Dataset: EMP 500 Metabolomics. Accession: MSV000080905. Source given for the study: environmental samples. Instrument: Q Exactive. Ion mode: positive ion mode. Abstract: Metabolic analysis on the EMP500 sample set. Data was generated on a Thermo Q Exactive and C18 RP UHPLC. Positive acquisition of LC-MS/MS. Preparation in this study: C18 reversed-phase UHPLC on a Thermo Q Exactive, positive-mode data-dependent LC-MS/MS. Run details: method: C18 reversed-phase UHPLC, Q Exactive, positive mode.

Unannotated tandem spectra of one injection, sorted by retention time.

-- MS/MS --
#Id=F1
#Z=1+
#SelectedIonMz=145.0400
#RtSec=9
84.960 ... 100
122.019 ... 62
102.970 ... 25
120.981 ... 10
97.008 ... 4
56.965 ... 4
99.044 ... 3
121.966 ... 3
85.963 ... 3
100.112 ... 2

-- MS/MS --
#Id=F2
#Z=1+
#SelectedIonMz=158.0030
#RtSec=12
125.003 ... 100
106.992 ... 41
97.008 ... 40
128.951 ... 13
55.935 ... 13
146.961 ... 9
135.945 ... 7
78.997 ... 7
153.956 ... 4
125.961 ... 3

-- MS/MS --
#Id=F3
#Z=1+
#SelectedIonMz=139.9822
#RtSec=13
100.024 ... 100
56.965 ... 37
118.035 ... 34
117.991 ... 23
116.966 ... 20
84.960 ... 20
128.019 ... 19
136.001 ... 19
82.014 ... 15
139.982 ... 11

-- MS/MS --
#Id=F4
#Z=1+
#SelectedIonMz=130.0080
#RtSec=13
88.953 ... 100
102.022 ... 54
107.001 ... 50
106.963 ... 23
120.032 ... 19
101.025 ... 18
88.990 ... 17
106.004 ... 17
97.008 ... 14
84.960 ... 13

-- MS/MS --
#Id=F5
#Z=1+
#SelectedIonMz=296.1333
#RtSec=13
232.928 ... 100
250.939 ... 53
84.960 ... 24
204.933 ... 24
214.917 ... 17
176.938 ... 16
158.928 ... 13
186.923 ... 11
222.944 ... 9
194.949 ... 4

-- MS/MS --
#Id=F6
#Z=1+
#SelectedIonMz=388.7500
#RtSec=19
80.948 ... 100
82.945 ... 42
230.882 ... 16
360.789 ... 14
232.878 ... 8
248.891 ... 7
212.871 ... 7
250.888 ... 5
214.868 ... 5
342.779 ... 5

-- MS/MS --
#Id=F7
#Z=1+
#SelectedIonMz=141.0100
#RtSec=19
117.990 ... 100
136.001 ... 78
58.954 ... 36
128.019 ... 18
80.948 ... 17
82.945 ... 16
100.024 ... 16
105.003 ... 10
99.980 ... 10
118.991 ... 9

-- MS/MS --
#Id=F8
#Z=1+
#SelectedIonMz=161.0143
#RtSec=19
119.988 ... 100
137.998 ... 89
84.960 ... 54
118.991 ... 16
137.002 ... 14
102.970 ... 13
128.019 ... 13
60.951 ... 10
101.977 ... 9
78.924 ... 9

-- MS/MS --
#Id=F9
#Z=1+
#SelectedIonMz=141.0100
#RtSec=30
117.991 ... 100
136.001 ... 85
58.954 ... 38
82.945 ... 30
80.948 ... 28
100.024 ... 20
118.991 ... 9
137.002 ... 9
99.980 ... 9
118.035 ... 7

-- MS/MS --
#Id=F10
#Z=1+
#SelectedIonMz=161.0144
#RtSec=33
84.960 ... 100
119.988 ... 90
137.998 ... 90
102.970 ... 24
118.991 ... 15
137.002 ... 15
143.997 ... 11
120.981 ... 9
60.951 ... 9
78.924 ... 8

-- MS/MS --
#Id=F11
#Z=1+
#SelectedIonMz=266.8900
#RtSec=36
80.948 ... 100
242.907 ... 48
238.863 ... 35
220.853 ... 25
84.960 ... 24
224.897 ... 23
202.843 ... 12
74.931 ... 12
184.832 ... 11
256.874 ... 11

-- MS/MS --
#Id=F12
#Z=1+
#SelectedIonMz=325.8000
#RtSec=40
80.948 ... 100
82.945 ... 37
96.922 ... 11
98.919 ... 7
280.808 ... 5
232.878 ... 5
230.882 ... 2
278.811 ... 2
248.892 ... 2
84.960 ... 2

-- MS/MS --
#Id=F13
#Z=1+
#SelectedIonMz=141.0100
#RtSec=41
117.991 ... 100
136.001 ... 91
58.954 ... 36
82.945 ... 33
80.948 ... 29
100.024 ... 18
99.980 ... 9
118.992 ... 9
137.002 ... 8
118.035 ... 6

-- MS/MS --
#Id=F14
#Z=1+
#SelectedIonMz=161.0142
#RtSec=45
84.960 ... 100
119.988 ... 78
137.998 ... 69
102.970 ... 23
143.997 ... 12
137.002 ... 12
118.991 ... 12
120.981 ... 10
78.924 ... 9
60.951 ... 8

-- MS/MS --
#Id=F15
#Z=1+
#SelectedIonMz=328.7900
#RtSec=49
80.948 ... 100
82.945 ... 24
213.011 ... 13
270.970 ... 7
282.806 ... 6
230.882 ... 2
84.960 ... 2
96.922 ... 2
304.985 ... 2
208.860 ... 2

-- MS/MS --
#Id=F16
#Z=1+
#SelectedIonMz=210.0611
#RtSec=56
80.948 ... 100
205.057 ... 60
82.945 ... 49
210.061 ... 35
187.046 ... 24
205.039 ... 21
187.028 ... 21
74.931 ... 20
84.960 ... 19
133.969 ... 11

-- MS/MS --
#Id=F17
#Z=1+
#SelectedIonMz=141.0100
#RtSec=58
117.991 ... 100
136.001 ... 80
58.954 ... 35
82.945 ... 24
80.948 ... 21
100.024 ... 19
99.980 ... 9
118.991 ... 9
137.002 ... 7
118.035 ... 7

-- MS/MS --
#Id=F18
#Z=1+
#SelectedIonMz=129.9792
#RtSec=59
88.953 ... 100
106.963 ... 25
102.022 ... 24
107.001 ... 21
84.960 ... 14
124.974 ... 13
101.025 ... 11
106.004 ... 10
60.958 ... 9
87.004 ... 8

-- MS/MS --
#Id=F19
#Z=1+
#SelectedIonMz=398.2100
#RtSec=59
303.132 ... 100
285.121 ... 39
285.166 ... 28
267.155 ... 25
208.059 ... 15
304.134 ... 13
286.124 ... 5
190.048 ... 5
80.948 ... 4
286.168 ... 3

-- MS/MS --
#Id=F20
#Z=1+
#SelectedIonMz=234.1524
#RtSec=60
121.068 ... 100
114.092 ... 84
80.948 ... 61
82.945 ... 19
65.006 ... 16
79.021 ... 14
210.952 ... 9
84.960 ... 9
115.058 ... 6
122.072 ... 3

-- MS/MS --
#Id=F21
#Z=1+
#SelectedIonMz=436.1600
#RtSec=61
115.058 ... 100
322.109 ... 96
341.086 ... 72
323.075 ... 54
304.098 ... 48
80.948 ... 42
227.036 ... 40
286.132 ... 25
209.025 ... 19
304.142 ... 17

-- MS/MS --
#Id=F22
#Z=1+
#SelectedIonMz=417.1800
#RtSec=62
322.109 ... 100
304.098 ... 50
115.058 ... 33
303.132 ... 31
286.132 ... 21
304.140 ... 16
323.111 ... 14
227.036 ... 13
285.121 ... 12
208.059 ... 11

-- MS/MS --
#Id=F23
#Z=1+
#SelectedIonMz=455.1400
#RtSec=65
341.086 ... 100
115.058 ... 80
323.075 ... 76
227.036 ... 32
80.948 ... 25
342.087 ... 18
324.077 ... 13
209.025 ... 12
82.945 ... 9
305.110 ... 3

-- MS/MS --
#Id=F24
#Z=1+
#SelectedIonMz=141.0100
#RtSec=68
117.991 ... 100
136.001 ... 86
58.954 ... 35
82.945 ... 24
80.948 ... 22
100.024 ... 18
118.991 ... 8
99.980 ... 8
137.002 ... 8
118.035 ... 7

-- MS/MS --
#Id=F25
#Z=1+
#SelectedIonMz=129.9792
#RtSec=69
88.953 ... 100
102.022 ... 24
107.001 ... 24
106.963 ... 23
84.960 ... 14
124.974 ... 13
87.004 ... 12
101.025 ... 10
120.033 ... 10
106.004 ... 10

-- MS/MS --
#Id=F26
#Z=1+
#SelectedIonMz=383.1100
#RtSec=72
341.086 ... 100
323.075 ... 81
80.948 ... 71
227.036 ... 46
82.945 ... 30
115.058 ... 27
233.080 ... 21
360.790 ... 19
209.025 ... 18
342.089 ... 17

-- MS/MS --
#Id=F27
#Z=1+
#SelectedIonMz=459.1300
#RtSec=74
80.948 ... 100
345.081 ... 41
344.087 ... 28
82.945 ... 25
327.069 ... 25
326.075 ... 22
343.082 ... 19
115.058 ... 12
231.030 ... 12
325.074 ... 11

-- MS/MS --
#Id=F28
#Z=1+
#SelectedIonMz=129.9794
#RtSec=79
88.953 ... 100
106.963 ... 25
102.022 ... 22
107.001 ... 19
84.960 ... 14
87.004 ... 12
124.974 ... 11
60.958 ... 11
106.004 ... 10
101.025 ... 9

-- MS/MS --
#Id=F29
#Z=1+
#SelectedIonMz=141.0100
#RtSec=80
117.991 ... 100
136.001 ... 82
58.954 ... 36
82.945 ... 27
80.948 ... 26
100.024 ... 25
118.035 ... 9
137.002 ... 9
118.991 ... 8
99.980 ... 7

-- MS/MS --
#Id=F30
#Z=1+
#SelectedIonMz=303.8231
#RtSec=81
80.948 ... 100
82.945 ... 31
280.807 ... 27
216.901 ... 15
84.960 ... 14
298.819 ... 14
234.911 ... 5
240.909 ... 4
262.798 ... 4
256.834 ... 4

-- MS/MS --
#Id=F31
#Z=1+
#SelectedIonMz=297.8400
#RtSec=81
80.948 ... 100
82.945 ... 46
84.960 ... 39
232.929 ... 22
232.878 ... 17
250.940 ... 15
87.044 ... 12
250.889 ... 12
64.016 ... 7
256.849 ... 7

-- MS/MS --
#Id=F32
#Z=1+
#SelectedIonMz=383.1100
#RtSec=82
341.086 ... 100
323.075 ... 80
227.036 ... 50
115.058 ... 49
80.948 ... 47
342.088 ... 21
82.945 ... 21
233.081 ... 20
209.025 ... 20
324.077 ... 18

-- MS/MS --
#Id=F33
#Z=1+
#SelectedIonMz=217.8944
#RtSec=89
84.960 ... 100
214.904 ... 59
80.948 ... 34
102.970 ... 19
82.945 ... 17
120.981 ... 8
178.123 ... 8
136.883 ... 4
196.893 ... 4
154.894 ... 4

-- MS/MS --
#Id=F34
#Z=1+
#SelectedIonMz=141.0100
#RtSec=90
117.991 ... 100
136.001 ... 88
58.954 ... 36
82.945 ... 28
80.948 ... 27
100.024 ... 22
99.980 ... 9
118.992 ... 8
137.002 ... 8
118.035 ... 7

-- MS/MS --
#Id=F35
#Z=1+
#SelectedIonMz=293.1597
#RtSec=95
147.084 ... 100
80.948 ... 45
82.945 ... 17
148.088 ... 4
84.960 ... 3
288.839 ... 2
77.006 ... 2
97.101 ... 2

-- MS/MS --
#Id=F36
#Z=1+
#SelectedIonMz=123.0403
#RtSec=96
79.018 ... 100
88.023 ... 49
56.965 ... 25
70.013 ... 17
100.024 ... 15
118.035 ... 5
97.028 ... 2
82.014 ... 2
101.025 ... 1
85.018 ... 1

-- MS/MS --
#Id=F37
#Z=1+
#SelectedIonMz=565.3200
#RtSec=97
102.091 ... 100
80.948 ... 95
485.359 ... 93
565.318 ... 43
82.945 ... 34
302.196 ... 27
486.363 ... 8
123.118 ... 8
430.239 ... 7
128.107 ... 7

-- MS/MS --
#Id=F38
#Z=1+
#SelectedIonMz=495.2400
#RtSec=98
495.241 ... 100
80.948 ... 63
82.945 ... 23
384.903 ... 3
466.523 ... 3
386.186 ... 3
106.920 ... 3
122.103 ... 3
64.005 ... 3

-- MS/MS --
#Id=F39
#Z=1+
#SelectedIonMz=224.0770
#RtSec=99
219.072 ... 100
224.077 ... 79
201.061 ... 46
84.960 ... 26
191.077 ... 18
173.066 ... 12
220.074 ... 9
157.071 ... 8
74.931 ... 7
159.050 ... 7

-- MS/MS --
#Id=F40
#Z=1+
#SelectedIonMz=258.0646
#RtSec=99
217.039 ... 100
235.049 ... 51
80.948 ... 28
199.028 ... 26
82.945 ... 16
239.021 ... 8
240.138 ... 6
173.048 ... 4
234.875 ... 4
252.885 ... 4

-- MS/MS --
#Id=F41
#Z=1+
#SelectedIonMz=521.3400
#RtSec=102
485.359 ... 100
102.091 ... 83
486.363 ... 14
302.196 ... 12
80.948 ... 10
123.117 ... 7
128.107 ... 6
184.170 ... 5
82.945 ... 4
84.081 ... 3

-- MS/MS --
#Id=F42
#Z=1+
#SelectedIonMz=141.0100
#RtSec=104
117.991 ... 100
136.001 ... 87
58.954 ... 35
100.024 ... 28
82.945 ... 24
80.948 ... 22
118.035 ... 10
118.991 ... 9
99.980 ... 8
137.002 ... 7

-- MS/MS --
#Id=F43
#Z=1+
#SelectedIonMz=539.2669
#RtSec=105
539.268 ... 100
80.948 ... 40
82.945 ... 14
154.159 ... 3
231.162 ... 3
511.281 ... 3
412.074 ... 3
331.139 ... 3
238.732 ... 2
68.934 ... 2

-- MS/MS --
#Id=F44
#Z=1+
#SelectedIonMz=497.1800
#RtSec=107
129.073 ... 100
369.117 ... 94
351.107 ... 80
241.051 ... 43
223.041 ... 17
370.119 ... 12
352.109 ... 10
87.026 ... 8
95.086 ... 7
242.053 ... 4

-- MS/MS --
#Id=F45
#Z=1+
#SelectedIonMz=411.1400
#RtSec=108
129.073 ... 100
369.118 ... 78
351.106 ... 61
241.051 ... 54
80.948 ... 21
223.041 ... 21
370.120 ... 21
247.096 ... 17
352.109 ... 13
371.115 ... 11

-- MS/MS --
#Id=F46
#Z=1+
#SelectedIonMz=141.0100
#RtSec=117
117.990 ... 100
136.001 ... 84
58.954 ... 35
100.024 ... 27
80.948 ... 14
82.945 ... 14
118.035 ... 9
99.980 ... 9
118.991 ... 8
95.086 ... 8

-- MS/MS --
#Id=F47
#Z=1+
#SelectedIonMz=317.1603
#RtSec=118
171.084 ... 100
159.084 ... 54
147.084 ... 43
80.948 ... 31
230.882 ... 16
82.945 ... 15
102.092 ... 8
248.891 ... 8
172.087 ... 7
84.960 ... 6

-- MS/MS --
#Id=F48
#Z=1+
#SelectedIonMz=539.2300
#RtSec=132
397.149 ... 100
143.089 ... 86
379.138 ... 73
255.067 ... 58
237.056 ... 18
398.151 ... 14
380.140 ... 11
101.042 ... 10
109.101 ... 9
256.068 ... 6

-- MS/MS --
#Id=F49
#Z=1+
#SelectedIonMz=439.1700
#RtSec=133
397.149 ... 100
379.138 ... 79
255.067 ... 56
143.089 ... 45
398.151 ... 29
380.141 ... 21
399.147 ... 18
237.056 ... 16
381.136 ... 15
261.112 ... 15

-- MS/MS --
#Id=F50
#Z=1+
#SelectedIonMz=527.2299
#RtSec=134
397.148 ... 100
385.148 ... 95
255.067 ... 94
367.139 ... 83
379.138 ... 68
143.089 ... 42
237.056 ... 32
80.948 ... 19
398.152 ... 16
243.067 ... 16

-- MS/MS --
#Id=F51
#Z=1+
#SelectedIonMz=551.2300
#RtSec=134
409.149 ... 100
391.136 ... 62
397.148 ... 50
379.138 ... 42
255.067 ... 39
143.089 ... 26
410.151 ... 24
267.067 ... 18
392.139 ... 13
155.089 ... 10

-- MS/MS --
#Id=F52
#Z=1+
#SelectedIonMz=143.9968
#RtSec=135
84.960 ... 100
79.018 ... 44
102.970 ... 25
88.023 ... 24
120.981 ... 11
56.965 ... 7
122.019 ... 7
70.013 ... 6
119.988 ... 2
137.998 ... 2

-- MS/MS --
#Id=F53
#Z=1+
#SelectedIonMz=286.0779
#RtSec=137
263.062 ... 100
143.089 ... 51
84.960 ... 39
240.910 ... 31
101.042 ... 22
281.073 ... 18
222.899 ... 18
245.052 ... 15
109.101 ... 14
264.066 ... 8

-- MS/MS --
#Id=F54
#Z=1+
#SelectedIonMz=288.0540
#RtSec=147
265.038 ... 100
247.028 ... 90
242.907 ... 62
283.048 ... 55
221.049 ... 55
240.909 ... 46
84.960 ... 41
203.037 ... 40
56.965 ... 37
224.897 ... 36

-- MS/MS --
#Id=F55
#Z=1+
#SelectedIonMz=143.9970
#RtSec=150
84.960 ... 100
79.018 ... 95
88.023 ... 50
102.970 ... 23
70.013 ... 15
56.965 ... 12
120.981 ... 11
122.019 ... 11
74.060 ... 4
85.040 ... 4

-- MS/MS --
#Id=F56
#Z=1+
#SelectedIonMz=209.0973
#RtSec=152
209.099 ... 100
84.960 ... 51
143.997 ... 17
102.970 ... 12
150.066 ... 10
125.986 ... 7
133.968 ... 6
120.981 ... 6
168.077 ... 5
56.965 ... 4

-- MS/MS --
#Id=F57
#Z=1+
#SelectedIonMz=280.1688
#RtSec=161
280.169 ... 100
234.875 ... 10
211.028 ... 9
252.886 ... 6
221.116 ... 5
84.960 ... 4
135.080 ... 2
216.902 ... 2
107.086 ... 2
224.108 ... 2

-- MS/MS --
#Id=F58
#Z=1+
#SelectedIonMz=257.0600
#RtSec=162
211.028 ... 100
229.039 ... 49
113.060 ... 11
80.948 ... 8
193.018 ... 7
82.945 ... 7
56.965 ... 7
234.044 ... 6
212.032 ... 6
167.086 ... 5

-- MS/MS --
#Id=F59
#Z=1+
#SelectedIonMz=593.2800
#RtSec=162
437.180 ... 100
419.167 ... 44
425.180 ... 30
269.083 ... 30
157.104 ... 29
89.060 ... 23
281.082 ... 21
101.042 ... 17
438.184 ... 16
169.105 ... 15

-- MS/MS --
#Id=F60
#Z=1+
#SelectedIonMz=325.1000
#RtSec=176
325.097 ... 100
156.012 ... 72
170.093 ... 43
108.045 ... 32
142.061 ... 27
92.050 ... 13
80.948 ... 10
297.064 ... 9
303.094 ... 8
259.119 ... 5

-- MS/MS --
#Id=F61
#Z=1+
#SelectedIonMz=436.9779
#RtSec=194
156.012 ... 100
108.044 ... 65
281.973 ... 50
436.978 ... 44
92.050 ... 40
246.111 ... 18
245.103 ... 7
280.965 ... 7
110.060 ... 6
279.957 ... 6

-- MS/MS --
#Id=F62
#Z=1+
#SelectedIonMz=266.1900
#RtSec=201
225.129 ... 100
266.190 ... 84
238.862 ... 15
220.853 ... 13
223.112 ... 8
202.842 ... 8
133.065 ... 7
256.873 ... 7
226.132 ... 6
74.931 ... 4

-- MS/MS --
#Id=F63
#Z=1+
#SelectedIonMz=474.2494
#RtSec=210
119.086 ... 100
133.065 ... 24
147.065 ... 24
69.034 ... 23
80.948 ... 21
129.055 ... 14
135.080 ... 8
120.089 ... 7
83.049 ... 4
149.060 ... 4

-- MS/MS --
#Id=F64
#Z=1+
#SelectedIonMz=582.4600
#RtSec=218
582.458 ... 100
388.344 ... 49
80.948 ... 40
432.368 ... 35
89.060 ... 10
527.383 ... 8
96.871 ... 8
105.946 ... 7

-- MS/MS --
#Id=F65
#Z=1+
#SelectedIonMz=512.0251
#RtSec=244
320.150 ... 100
321.158 ... 81
512.025 ... 81
355.005 ... 81
356.013 ... 41
229.109 ... 35
106.065 ... 30
357.021 ... 19
108.044 ... 10
384.112 ... 10

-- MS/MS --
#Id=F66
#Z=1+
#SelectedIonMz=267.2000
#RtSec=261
211.133 ... 100
155.070 ... 42
193.122 ... 20
57.070 ... 14
267.197 ... 13
137.060 ... 10
212.137 ... 7
98.984 ... 7
111.044 ... 7
165.127 ... 6

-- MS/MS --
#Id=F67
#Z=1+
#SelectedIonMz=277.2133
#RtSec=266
161.096 ... 100
57.070 ... 80
230.882 ... 80
203.106 ... 64
221.118 ... 56
165.055 ... 41
248.893 ... 40
175.112 ... 24
82.945 ... 21
80.948 ... 19

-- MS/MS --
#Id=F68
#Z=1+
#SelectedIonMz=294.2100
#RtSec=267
221.118 ... 100
203.107 ... 41
161.096 ... 34
57.070 ... 28
165.055 ... 15
80.948 ... 11
179.107 ... 8
175.112 ... 8
222.121 ... 6
82.945 ... 6

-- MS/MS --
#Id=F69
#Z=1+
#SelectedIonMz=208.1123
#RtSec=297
84.960 ... 100
208.112 ... 79
143.997 ... 42
102.970 ... 21
125.986 ... 19
150.066 ... 10
120.981 ... 10
162.008 ... 4
165.114 ... 3
166.097 ... 2

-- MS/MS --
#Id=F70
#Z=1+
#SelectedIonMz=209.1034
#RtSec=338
150.066 ... 100
84.960 ... 72
168.077 ... 33
143.997 ... 28
102.970 ... 16
125.986 ... 11
80.948 ... 8
82.945 ... 8
120.981 ... 7
145.001 ... 4

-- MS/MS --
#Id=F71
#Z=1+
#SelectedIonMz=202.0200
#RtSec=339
179.007 ... 100
82.945 ... 53
80.948 ... 44
64.016 ... 31
128.144 ... 30
137.998 ... 26
78.924 ... 23
156.008 ... 21
160.997 ... 20
137.961 ... 7

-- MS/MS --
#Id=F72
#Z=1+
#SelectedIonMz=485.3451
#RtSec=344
485.345 ... 100
80.948 ... 46
82.945 ... 16
308.761 ... 4
310.759 ... 4
403.801 ... 3
376.789 ... 2
54.950 ... 2
339.125 ... 2
73.981 ... 2

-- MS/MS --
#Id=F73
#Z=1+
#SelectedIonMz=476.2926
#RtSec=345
403.204 ... 100
80.948 ... 81
347.141 ... 39
459.264 ... 37
291.078 ... 22
82.945 ... 22
184.889 ... 15
57.070 ... 14
242.848 ... 6
460.267 ... 6

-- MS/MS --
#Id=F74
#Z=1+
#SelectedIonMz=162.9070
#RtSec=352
139.027 ... 100
121.016 ... 94
122.071 ... 34
100.024 ... 21
140.082 ... 9
80.948 ... 9
84.960 ... 7
118.035 ... 7
121.077 ... 7
122.084 ... 6

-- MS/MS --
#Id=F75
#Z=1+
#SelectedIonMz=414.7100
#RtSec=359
80.948 ... 100
82.945 ... 35
138.906 ... 13
198.862 ... 5
90.977 ... 4
204.773 ... 3

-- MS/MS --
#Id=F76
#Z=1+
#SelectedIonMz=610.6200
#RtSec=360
282.279 ... 100
310.309 ... 88
80.948 ... 41
281.295 ... 39
565.569 ... 27
299.306 ... 26
327.338 ... 26
309.326 ... 26
283.283 ... 9
311.318 ... 6

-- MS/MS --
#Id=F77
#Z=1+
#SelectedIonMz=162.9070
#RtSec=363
139.027 ... 100
121.016 ... 83
122.071 ... 15
90.977 ... 9
80.948 ... 5
100.025 ... 4
135.091 ... 4
131.029 ... 3
122.084 ... 3
121.076 ... 3

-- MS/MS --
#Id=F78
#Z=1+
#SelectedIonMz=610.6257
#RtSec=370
310.310 ... 100
282.278 ... 80
80.948 ... 50
309.325 ... 37
565.566 ... 31
281.295 ... 28
327.336 ... 21
299.307 ... 19
82.945 ... 17
283.281 ... 7

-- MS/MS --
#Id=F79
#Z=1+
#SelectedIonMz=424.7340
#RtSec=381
80.948 ... 100
82.945 ... 37
90.977 ... 18
198.863 ... 8
138.907 ... 7
220.935 ... 5
162.999 ... 5
190.946 ... 4
101.988 ... 3

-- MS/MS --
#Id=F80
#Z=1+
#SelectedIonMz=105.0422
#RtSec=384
64.016 ... 100
60.958 ... 36
61.040 ... 19
81.015 ... 8
90.020 ... 8
105.045 ... 7
64.928 ... 7
64.955 ... 5
61.048 ... 5
60.045 ... 4

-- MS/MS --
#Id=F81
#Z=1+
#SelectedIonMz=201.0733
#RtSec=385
80.948 ... 100
82.945 ... 61
201.073 ... 40
128.143 ... 32
179.007 ... 12
90.977 ... 5
76.928 ... 5
64.016 ... 5
156.009 ... 3
113.104 ... 3

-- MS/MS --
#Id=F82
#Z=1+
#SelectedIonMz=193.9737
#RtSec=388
130.017 ... 100
129.020 ... 43
148.028 ... 18
80.948 ... 16
128.019 ... 16
102.022 ... 14
112.006 ... 7
152.082 ... 6
153.033 ... 6
147.031 ... 5

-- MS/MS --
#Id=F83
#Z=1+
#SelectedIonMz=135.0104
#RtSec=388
71.029 ... 100
80.035 ... 24
83.038 ... 19
91.001 ... 13
94.045 ... 8
100.006 ... 7
62.024 ... 5
72.028 ... 4
100.024 ... 4
92.043 ... 3

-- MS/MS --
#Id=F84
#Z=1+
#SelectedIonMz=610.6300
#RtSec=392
282.279 ... 100
310.310 ... 73
80.948 ... 60
281.294 ... 38
82.945 ... 31
309.326 ... 29
565.567 ... 12
327.336 ... 11
299.305 ... 10
283.282 ... 8

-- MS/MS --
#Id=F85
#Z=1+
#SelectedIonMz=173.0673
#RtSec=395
100.024 ... 100
130.061 ... 80
118.035 ... 36
132.903 ... 34
98.018 ... 22
89.013 ... 14
123.040 ... 12
82.014 ... 11
141.051 ... 7
132.890 ... 5

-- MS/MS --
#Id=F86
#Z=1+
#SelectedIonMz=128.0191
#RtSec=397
87.055 ... 100
84.960 ... 20
86.956 ... 15
104.952 ... 13
86.942 ... 9
86.964 ... 8
87.019 ... 5
118.035 ... 5
70.029 ... 4
85.963 ... 4

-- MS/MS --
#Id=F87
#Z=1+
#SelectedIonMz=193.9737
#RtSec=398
130.017 ... 100
129.020 ... 45
148.027 ... 21
80.948 ... 15
128.019 ... 13
102.022 ... 9
153.033 ... 8
112.006 ... 8
147.030 ... 5
153.064 ... 5

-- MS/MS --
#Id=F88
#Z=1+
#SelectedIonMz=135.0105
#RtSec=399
71.029 ... 100
80.035 ... 22
83.038 ... 16
91.001 ... 9
94.045 ... 7
100.006 ... 6
62.024 ... 5
72.028 ... 4
100.024 ... 3
92.043 ... 2

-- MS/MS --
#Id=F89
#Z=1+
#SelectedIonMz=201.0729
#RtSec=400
80.948 ... 100
82.945 ... 43
201.073 ... 26
128.143 ... 19
179.007 ... 19
64.016 ... 8
154.012 ... 7
156.009 ... 4
136.001 ... 4
160.996 ... 3

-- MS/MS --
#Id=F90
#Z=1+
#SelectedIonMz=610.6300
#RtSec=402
310.310 ... 100
282.279 ... 99
80.948 ... 77
565.570 ... 54
281.295 ... 47
299.305 ... 33
309.326 ... 31
327.336 ... 16
82.945 ... 14
96.921 ... 9

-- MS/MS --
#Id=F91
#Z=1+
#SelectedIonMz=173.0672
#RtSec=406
100.024 ... 100
130.061 ... 75
118.035 ... 38
132.903 ... 32
98.018 ... 20
89.013 ... 14
123.041 ... 11
82.014 ... 11
141.052 ... 7
132.890 ... 6

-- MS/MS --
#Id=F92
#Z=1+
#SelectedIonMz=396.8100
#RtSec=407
80.948 ... 100
82.945 ... 63
96.922 ... 6
90.976 ... 6
200.861 ... 5
270.861 ... 5
278.893 ... 5
330.064 ... 4
64.978 ... 4

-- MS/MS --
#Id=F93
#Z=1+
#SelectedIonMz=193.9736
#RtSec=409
130.017 ... 100
129.021 ... 40
135.044 ... 32
148.027 ... 20
80.948 ... 18
128.019 ... 17
102.022 ... 11
58.066 ... 10
147.031 ... 8
101.025 ... 8

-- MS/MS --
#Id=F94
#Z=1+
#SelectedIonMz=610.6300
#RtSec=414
310.310 ... 100
282.278 ... 90
80.948 ... 63
281.295 ... 34
327.337 ... 27
309.326 ... 22
565.566 ... 13
299.305 ... 13
82.945 ... 8
242.978 ... 7

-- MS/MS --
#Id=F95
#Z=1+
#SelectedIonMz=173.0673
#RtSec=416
100.024 ... 100
130.061 ... 65
118.035 ... 36
132.903 ... 32
98.018 ... 16
82.014 ... 13
123.041 ... 11
89.013 ... 9
141.051 ... 8
131.082 ... 7

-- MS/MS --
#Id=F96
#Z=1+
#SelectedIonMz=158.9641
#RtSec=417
90.977 ... 100
84.960 ... 33
128.019 ... 25
76.928 ... 22
102.970 ... 9
154.012 ... 7
100.076 ... 7
136.001 ... 7
129.020 ... 6
102.092 ... 3

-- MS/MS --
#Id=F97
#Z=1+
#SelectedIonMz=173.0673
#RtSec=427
100.024 ... 100
130.061 ... 57
118.035 ... 36
132.903 ... 35
98.018 ... 19
131.082 ... 14
123.041 ... 13
82.014 ... 12
89.013 ... 10
131.065 ... 7

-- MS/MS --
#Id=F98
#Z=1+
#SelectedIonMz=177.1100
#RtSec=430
153.937 ... 100
135.926 ... 31
136.087 ... 16
94.900 ... 16
171.948 ... 14
119.049 ... 11
135.092 ... 9
116.002 ... 8
84.960 ... 7
88.022 ... 6

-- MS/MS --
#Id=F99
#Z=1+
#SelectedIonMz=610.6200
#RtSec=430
282.279 ... 100
310.310 ... 100
80.948 ... 55
309.325 ... 41
281.295 ... 38
327.338 ... 26
565.565 ... 24
299.305 ... 11
82.945 ... 11
311.313 ... 8

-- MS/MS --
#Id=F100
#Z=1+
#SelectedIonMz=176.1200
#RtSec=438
176.118 ... 100
153.937 ... 93
135.926 ... 27
171.948 ... 14
94.900 ... 13
102.022 ... 9
136.100 ... 8
152.897 ... 7
134.071 ... 7
116.002 ... 6

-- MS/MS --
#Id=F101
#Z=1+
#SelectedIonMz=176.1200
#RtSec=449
176.118 ... 100
153.937 ... 52
135.927 ... 23
171.948 ... 9
94.900 ... 9
135.092 ... 8
135.032 ... 6
134.071 ... 6
159.092 ... 6
136.099 ... 3

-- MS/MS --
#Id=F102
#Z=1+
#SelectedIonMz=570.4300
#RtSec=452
80.948 ... 100
82.945 ... 15
73.029 ... 12
542.430 ... 11
90.977 ... 9
431.730 ... 8
280.062 ... 8
67.017 ... 7
90.050 ... 7

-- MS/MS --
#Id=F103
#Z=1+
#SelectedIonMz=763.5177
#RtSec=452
101.071 ... 100
59.061 ... 38
60.045 ... 10
80.948 ... 3

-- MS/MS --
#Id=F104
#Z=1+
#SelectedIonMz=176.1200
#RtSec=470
176.118 ... 100
153.937 ... 37
135.927 ... 13
135.092 ... 11
159.092 ... 6
136.087 ... 5
171.947 ... 5
94.900 ... 5
159.066 ... 5
136.099 ... 5

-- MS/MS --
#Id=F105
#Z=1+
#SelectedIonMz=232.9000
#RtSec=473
96.922 ... 100
80.948 ... 43
190.098 ... 26
150.067 ... 23
174.103 ... 9
104.008 ... 7
191.096 ... 6
148.086 ... 5
83.060 ... 5
174.128 ... 5

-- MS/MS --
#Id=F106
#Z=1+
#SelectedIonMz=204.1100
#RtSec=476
204.111 ... 100
56.965 ... 63
162.043 ... 57
90.977 ... 51
181.004 ... 44
163.098 ... 39
82.945 ... 36
97.991 ... 34
116.002 ... 33
162.102 ... 33

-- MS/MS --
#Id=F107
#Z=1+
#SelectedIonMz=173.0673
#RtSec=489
100.024 ... 100
118.035 ... 39
132.903 ... 23
130.061 ... 20
82.014 ... 14
123.040 ... 13
98.018 ... 9
131.082 ... 8
132.890 ... 6
101.025 ... 6

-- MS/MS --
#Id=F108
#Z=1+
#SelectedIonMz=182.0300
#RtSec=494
117.991 ... 100
136.001 ... 82
113.964 ... 55
116.972 ... 44
84.960 ... 40
139.988 ... 31
131.974 ... 23
118.968 ... 20
112.967 ... 15
74.931 ... 14

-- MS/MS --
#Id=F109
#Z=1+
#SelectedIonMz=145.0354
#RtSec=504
84.960 ... 100
122.019 ... 36
121.966 ... 25
102.970 ... 24
120.981 ... 10
62.930 ... 4
56.965 ... 4
81.015 ... 4
85.963 ... 3
97.008 ... 3

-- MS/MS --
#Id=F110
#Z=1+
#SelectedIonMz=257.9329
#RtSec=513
74.931 ... 100
254.835 ... 83
236.825 ... 59
84.960 ... 51
133.969 ... 13
257.935 ... 12
234.876 ... 11
115.958 ... 11
251.925 ... 10
151.979 ... 9
